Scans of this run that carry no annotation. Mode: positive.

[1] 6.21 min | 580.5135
97.064, 42
152.071, 110
194.058, 43
224.163, 999
225.166, 162
292.206, 40
322.204, 69
363.664, 41
466.234, 47
578.374, 75

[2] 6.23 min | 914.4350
263.122, 190
412.089, 147
581.076, 145
818.250, 999
819.254, 441
820.246, 704
821.251, 192
878.273, 572
880.276, 201
912.228, 157

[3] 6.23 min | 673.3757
409.219, 684
410.217, 199
471.221, 128
602.378, 129
609.233, 412
610.241, 424
611.238, 999
612.238, 325
629.247, 139
671.238, 745

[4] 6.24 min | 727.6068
173.055, 792
294.024, 758
343.297, 844
393.167, 999
395.213, 844
589.234, 844
607.271, 792
643.370, 844
645.300, 913
725.430, 878

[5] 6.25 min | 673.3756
291.188, 103
409.217, 673
410.219, 133
427.225, 107
471.214, 128
609.239, 629
610.244, 312
611.238, 536
612.235, 139
671.238, 999

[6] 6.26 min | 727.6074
142.979, 999
159.082, 836
165.053, 872
175.955, 836
231.177, 908
276.115, 962
502.245, 962
522.291, 854
557.422, 836
559.175, 854

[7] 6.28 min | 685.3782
413.224, 166
559.323, 241
603.319, 160
621.235, 237
622.245, 170
623.240, 233
624.240, 122
641.245, 166
683.237, 273
683.437, 999

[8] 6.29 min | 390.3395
149.024, 249
151.020, 249
181.113, 231
246.097, 267
290.245, 999
291.253, 249
309.201, 425
310.203, 796
351.110, 240
388.224, 326

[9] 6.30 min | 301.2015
98.977, 637
135.077, 587
136.127, 587
160.983, 587
189.179, 649
199.149, 712
207.171, 999
211.118, 649
217.986, 649
258.109, 574

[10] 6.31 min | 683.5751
167.926, 962
303.933, 888
316.112, 962
317.185, 999
420.180, 888
421.141, 943
559.354, 869
606.241, 869
624.236, 925
667.599, 962

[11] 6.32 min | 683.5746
150.990, 789
257.114, 723
264.202, 670
282.071, 762
288.028, 710
401.219, 999
516.746, 683
603.330, 683
621.240, 868
680.918, 736

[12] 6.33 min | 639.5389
173.076, 696
211.074, 620
226.955, 645
280.099, 683
357.154, 658
396.169, 860
477.683, 683
492.223, 632
549.208, 999
637.344, 645

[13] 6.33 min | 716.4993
133.097, 453
181.115, 395
201.054, 462
223.136, 512
291.201, 386
341.068, 436
526.157, 386
538.288, 999
602.257, 395
640.322, 395

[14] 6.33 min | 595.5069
180.783, 75
210.153, 122
235.128, 602
236.130, 136
263.156, 139
291.189, 76
309.201, 999
310.204, 207
547.056, 72
561.783, 76

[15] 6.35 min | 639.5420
285.130, 623
298.055, 662
301.150, 610
430.191, 597
479.131, 584
521.223, 675
533.245, 597
562.418, 584
570.156, 597
579.257, 999

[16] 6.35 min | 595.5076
168.113, 463
225.167, 422
230.982, 414
297.176, 422
309.199, 999
314.178, 390
317.222, 414
347.180, 455
444.204, 479
592.843, 406

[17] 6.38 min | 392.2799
209.005, 723
213.974, 738
225.005, 968
276.228, 784
312.662, 738
341.670, 753
356.233, 723
375.203, 845
375.238, 723
390.275, 999

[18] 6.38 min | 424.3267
320.261, 251
356.234, 999
357.239, 207
358.231, 201
370.251, 175
388.261, 192
392.208, 847
394.204, 364
395.212, 175
406.226, 412

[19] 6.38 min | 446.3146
117.076, 66
163.145, 61
300.168, 65
348.249, 86
374.269, 71
410.242, 999
411.245, 132
412.241, 254
413.240, 75
430.288, 62

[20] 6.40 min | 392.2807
120.041, 686
122.092, 308
131.073, 308
239.087, 416
241.091, 319
277.137, 346
303.228, 999
307.151, 297
373.189, 319
392.283, 335

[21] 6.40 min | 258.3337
121.098, 546
133.101, 569
134.956, 569
162.972, 569
165.126, 592
169.053, 569
177.992, 639
205.125, 755
228.027, 685
239.093, 999

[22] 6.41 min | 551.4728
130.033, 613
181.050, 527
183.098, 527
201.109, 537
208.094, 527
347.206, 591
419.924, 602
421.919, 999
467.243, 634
549.961, 645

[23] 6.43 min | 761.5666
238.198, 19
291.005, 17
327.233, 17
356.217, 20
392.195, 999
392.276, 24
393.199, 319
394.192, 410
395.193, 88
396.196, 19

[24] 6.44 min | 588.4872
138.085, 398
215.879, 370
227.159, 370
248.121, 559
362.189, 999
392.194, 391
394.189, 566
475.273, 852
585.327, 538
586.326, 538

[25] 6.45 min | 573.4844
207.079, 282
293.236, 288
344.289, 277
371.268, 293
377.147, 404
399.266, 348
447.255, 318
474.290, 999
475.292, 388
556.269, 313

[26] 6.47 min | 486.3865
223.080, 999
236.088, 215
252.153, 186
262.105, 283
277.123, 218
334.162, 212
359.208, 210
360.178, 241
483.319, 307
484.314, 215

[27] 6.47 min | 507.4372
113.060, 548
156.068, 339
186.083, 320
196.170, 320
200.108, 320
235.131, 366
313.164, 313
381.189, 535
421.220, 999
423.139, 379

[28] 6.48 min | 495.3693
127.032, 232
129.048, 232
155.026, 424
195.091, 213
212.083, 714
268.112, 600
344.146, 384
467.265, 999
468.269, 322
493.355, 226

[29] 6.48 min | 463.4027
113.056, 710
137.060, 697
140.142, 697
141.075, 657
173.094, 670
181.119, 670
185.134, 802
241.004, 684
268.154, 999
391.167, 723

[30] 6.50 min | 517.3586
308.102, 150
318.084, 118
336.095, 299
388.243, 509
389.245, 289
431.168, 145
433.157, 98
484.211, 90
489.245, 112
515.343, 999

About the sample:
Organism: Cyanobacteria
MS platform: maXis
Preparation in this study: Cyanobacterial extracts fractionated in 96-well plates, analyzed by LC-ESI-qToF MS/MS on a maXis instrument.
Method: LC-ESI-qToF MS/MS, maXis
Study: Cyanobacteria
